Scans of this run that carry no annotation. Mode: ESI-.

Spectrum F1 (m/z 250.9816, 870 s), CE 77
114.543 93
81.284 100
80.541 88

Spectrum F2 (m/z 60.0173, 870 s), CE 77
60.017 100

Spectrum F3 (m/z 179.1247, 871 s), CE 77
179.125 5
136.100 100
42.018 6

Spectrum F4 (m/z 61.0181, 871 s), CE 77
61.018 100

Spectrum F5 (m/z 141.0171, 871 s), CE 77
59.014 100

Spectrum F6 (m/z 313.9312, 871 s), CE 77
199.742 14
171.967 13
145.948 15
107.389 15
71.333 14
65.497 15
61.988 100
60.686 15

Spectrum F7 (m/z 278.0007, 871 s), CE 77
166.893 82
127.385 91
95.134 91
61.989 100

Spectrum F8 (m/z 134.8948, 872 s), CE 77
134.895 100
99.926 15
71.014 3

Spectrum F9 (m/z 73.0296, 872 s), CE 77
73.030 100
44.392 5

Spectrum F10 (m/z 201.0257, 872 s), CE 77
201.026 7
157.036 7
104.949 5
59.014 100
53.918 4

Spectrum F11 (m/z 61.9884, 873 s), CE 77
61.988 100
45.994 7

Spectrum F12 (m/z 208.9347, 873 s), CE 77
189.204 99
168.814 100
58.943 96
58.067 100

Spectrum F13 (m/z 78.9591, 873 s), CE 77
78.959 100
47.487 3

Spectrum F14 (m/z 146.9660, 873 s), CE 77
129.020 8
98.122 6
94.949 6
62.087 5
61.988 100
47.924 5
43.909 6

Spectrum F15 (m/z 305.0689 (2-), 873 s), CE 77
419.180 62
358.237 58
345.732 58
271.442 65
128.036 100
102.600 61
78.959 75
74.025 62

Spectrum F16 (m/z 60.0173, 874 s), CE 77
60.017 100

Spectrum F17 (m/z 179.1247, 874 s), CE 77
179.125 7
162.099 3
136.100 100
42.018 4

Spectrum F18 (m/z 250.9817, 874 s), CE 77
197.925 90
158.766 96
146.624 89
95.556 89
65.987 100

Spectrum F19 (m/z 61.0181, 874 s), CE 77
61.018 100

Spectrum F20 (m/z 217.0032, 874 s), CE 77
174.993 29
163.200 5
91.049 4
59.014 100

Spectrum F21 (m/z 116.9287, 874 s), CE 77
116.929 100
99.926 34
73.030 10
46.916 3

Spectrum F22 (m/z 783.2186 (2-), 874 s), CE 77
676.565 45
592.162 100
572.348 50
511.133 54
442.354 46
430.110 61
267.534 48
194.393 47
168.657 38
152.998 55

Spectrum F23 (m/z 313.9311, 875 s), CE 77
194.401 23
184.235 30
81.566 19
79.797 20
61.988 100
52.049 22

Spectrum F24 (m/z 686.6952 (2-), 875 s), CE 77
892.167 74
830.230 100
495.647 87
437.193 72

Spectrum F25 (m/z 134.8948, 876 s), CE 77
134.895 100
99.926 14
71.014 2

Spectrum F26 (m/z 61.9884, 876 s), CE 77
61.988 100
45.994 7

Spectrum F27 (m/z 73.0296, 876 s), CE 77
73.030 100
72.891 5

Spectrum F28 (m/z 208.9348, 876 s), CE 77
185.310 100
157.224 95
151.049 88
79.351 96
68.937 90
61.889 88
52.757 94
51.439 91

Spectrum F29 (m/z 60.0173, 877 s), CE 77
60.017 100

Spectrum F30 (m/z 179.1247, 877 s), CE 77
179.124 8
162.099 4
136.817 2
136.100 100
50.982 2
43.998 3
42.018 8

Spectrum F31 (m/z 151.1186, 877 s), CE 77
151.119 100
102.094 2
56.903 2
54.044 2

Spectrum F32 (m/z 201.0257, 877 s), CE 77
157.036 8
99.506 5
84.627 5
59.014 100
46.625 4

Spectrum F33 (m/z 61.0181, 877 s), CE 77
61.018 100

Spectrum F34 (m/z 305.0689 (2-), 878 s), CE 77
133.430 95
94.024 95
89.829 100

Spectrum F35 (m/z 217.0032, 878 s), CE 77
174.992 31
131.886 6
95.128 7
59.014 100

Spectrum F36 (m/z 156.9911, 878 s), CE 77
125.048 9
113.887 11
59.014 100

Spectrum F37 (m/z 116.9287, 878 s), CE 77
116.929 100
99.926 44
73.030 26
40.911 4

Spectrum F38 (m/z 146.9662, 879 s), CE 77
141.055 2
129.020 4
109.149 2
87.009 3
61.988 100
45.994 3

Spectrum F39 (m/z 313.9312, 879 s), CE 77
300.552 24
98.080 21
90.604 22
72.712 25
61.989 100
50.280 22

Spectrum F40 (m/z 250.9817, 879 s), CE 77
198.260 91
171.072 85
59.176 93
52.751 89
51.958 100

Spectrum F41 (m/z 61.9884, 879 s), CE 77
61.988 100
45.994 7

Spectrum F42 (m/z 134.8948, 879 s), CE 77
134.895 100
121.861 6
99.926 14

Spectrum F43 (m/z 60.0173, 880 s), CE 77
60.017 100

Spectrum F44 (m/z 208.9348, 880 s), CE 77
179.242 31
151.118 100
140.473 32
89.625 30
55.779 31

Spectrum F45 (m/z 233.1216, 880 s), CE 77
214.914 82
154.948 22
151.119 100
136.937 8
76.970 8

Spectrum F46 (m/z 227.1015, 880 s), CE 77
145.098 100
78.959 6

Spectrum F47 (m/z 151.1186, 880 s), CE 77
151.119 100
104.110 1
102.094 1
46.002 1

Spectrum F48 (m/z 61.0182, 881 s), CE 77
61.018 100
60.993 1

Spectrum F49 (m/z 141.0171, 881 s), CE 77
59.014 100

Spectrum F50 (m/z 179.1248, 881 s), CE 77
179.126 3
136.100 100
86.032 4
57.075 4
42.018 5

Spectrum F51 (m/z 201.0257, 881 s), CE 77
83.110 6
78.044 6
64.051 5
59.014 100

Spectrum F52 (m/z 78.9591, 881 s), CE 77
78.959 100
47.434 6

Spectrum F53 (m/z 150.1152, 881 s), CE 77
150.115 100
125.897 7
87.518 7

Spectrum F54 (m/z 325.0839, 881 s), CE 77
219.091 10
172.958 16
154.948 22
151.119 100
91.088 11
86.999 9
60.030 12

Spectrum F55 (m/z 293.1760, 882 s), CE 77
274.880 7
267.713 5
236.106 56
221.155 100
220.147 52
193.160 7
179.143 6
177.091 7
151.118 7
71.014 7

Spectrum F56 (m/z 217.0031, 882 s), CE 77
217.003 7
174.993 26
96.932 8
59.014 100

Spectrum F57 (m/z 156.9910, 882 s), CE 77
94.964 12
80.916 10
59.014 100

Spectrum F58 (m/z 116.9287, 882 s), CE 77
116.929 100
99.926 29
99.009 4
73.030 36

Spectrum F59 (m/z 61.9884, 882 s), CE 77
61.988 100
45.994 7

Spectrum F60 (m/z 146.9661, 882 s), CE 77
61.988 100
45.994 4

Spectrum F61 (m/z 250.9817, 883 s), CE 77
196.995 100
171.790 90
102.029 85
74.039 88
52.036 96

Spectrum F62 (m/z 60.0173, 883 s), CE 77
60.017 100

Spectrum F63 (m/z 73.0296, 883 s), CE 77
73.030 100
58.183 4

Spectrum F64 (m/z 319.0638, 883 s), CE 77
151.119 52
145.098 100
107.142 14
76.970 14

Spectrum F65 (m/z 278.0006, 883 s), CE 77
226.202 68
206.243 63
199.323 64
118.411 66
95.186 100
65.127 63
63.947 79
63.611 80

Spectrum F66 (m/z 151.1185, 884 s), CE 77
151.119 100
104.110 1
102.094 1
46.002 1

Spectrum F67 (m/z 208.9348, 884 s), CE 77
151.119 100
92.474 26
72.352 27
70.592 25
55.226 26

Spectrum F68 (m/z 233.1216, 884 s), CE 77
214.915 62
154.948 12
151.119 100
76.971 5
59.014 6

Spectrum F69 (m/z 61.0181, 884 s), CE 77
61.018 100

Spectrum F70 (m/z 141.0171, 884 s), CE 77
59.014 100

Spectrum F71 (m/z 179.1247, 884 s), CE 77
179.126 6
136.100 100
76.069 7
42.018 9

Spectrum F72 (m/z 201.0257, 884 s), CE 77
174.380 6
164.388 6
83.314 6
74.901 7
59.014 100
51.819 7
47.869 6
45.709 7

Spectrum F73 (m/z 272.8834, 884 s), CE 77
116.929 100
116.117 13
99.926 35
65.781 13
61.572 12
59.744 13

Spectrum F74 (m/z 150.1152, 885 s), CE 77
150.115 100
94.938 12
89.643 11
84.883 12

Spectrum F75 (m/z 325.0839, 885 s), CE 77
313.062 20
154.948 24
151.118 100

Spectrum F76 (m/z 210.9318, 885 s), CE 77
123.549 100
86.738 92
59.227 81

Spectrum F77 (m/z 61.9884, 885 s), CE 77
61.988 100
45.994 7

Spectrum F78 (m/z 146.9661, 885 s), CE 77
61.988 100
45.994 5

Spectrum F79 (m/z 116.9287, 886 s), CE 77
116.929 100
99.926 31
99.009 4
73.030 24
47.057 3

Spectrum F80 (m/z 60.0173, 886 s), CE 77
60.017 100

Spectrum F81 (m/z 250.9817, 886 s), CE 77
188.604 100
116.193 96
83.710 90
65.517 84

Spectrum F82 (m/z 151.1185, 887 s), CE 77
151.119 100
104.109 1
102.094 1
46.002 1

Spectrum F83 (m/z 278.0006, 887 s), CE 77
251.291 76
156.840 100
72.697 81
61.989 100
50.376 86

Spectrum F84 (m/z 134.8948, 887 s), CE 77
134.895 100
99.926 13
53.006 5

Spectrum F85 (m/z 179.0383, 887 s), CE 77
136.099 100
54.025 10
40.926 8

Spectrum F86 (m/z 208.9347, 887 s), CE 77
174.048 45
162.113 50
151.118 100
125.130 43

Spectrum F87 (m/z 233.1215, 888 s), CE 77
214.914 80
194.977 8
154.948 19
151.119 100
124.844 8
105.945 8

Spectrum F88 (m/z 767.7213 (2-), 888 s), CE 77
1422.760 93
1417.357 93
490.834 100
326.454 93

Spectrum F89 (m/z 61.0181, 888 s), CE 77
61.091 1
61.018 100
60.993 1

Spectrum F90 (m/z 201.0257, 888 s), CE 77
174.374 6
159.785 6
137.278 6
130.425 5
124.788 5
117.916 6
83.501 5
73.973 5
59.014 100

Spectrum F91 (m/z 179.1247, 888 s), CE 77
136.100 100
54.942 9
40.956 10

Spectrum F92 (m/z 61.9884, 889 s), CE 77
61.988 100
45.994 7

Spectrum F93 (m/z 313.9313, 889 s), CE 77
248.960 18
243.789 17
91.932 22
61.988 100

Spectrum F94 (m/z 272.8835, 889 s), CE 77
272.883 8
116.929 100
99.926 27
51.014 7

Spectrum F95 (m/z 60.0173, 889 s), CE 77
60.017 100

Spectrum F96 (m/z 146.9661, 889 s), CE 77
61.988 100
45.994 3

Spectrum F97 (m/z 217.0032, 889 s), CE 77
185.334 5
184.080 5
174.993 31
159.782 6
158.795 5
114.440 5
59.014 100
48.845 5

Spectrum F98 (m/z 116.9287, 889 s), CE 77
116.929 100
99.926 40
73.030 15

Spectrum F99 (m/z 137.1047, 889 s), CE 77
137.105 100
119.017 22
101.913 11
99.926 19
94.981 19

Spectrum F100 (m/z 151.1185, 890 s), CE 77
151.119 100
135.749 1
102.094 1
84.068 1

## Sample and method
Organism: Escherichia coli
Acquired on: Thermo Orbitrap Exploris 240
Material: bacterial cell pellet
Dose: 4x MIC
Strain: clinical isolate
Time: 0 h
Study: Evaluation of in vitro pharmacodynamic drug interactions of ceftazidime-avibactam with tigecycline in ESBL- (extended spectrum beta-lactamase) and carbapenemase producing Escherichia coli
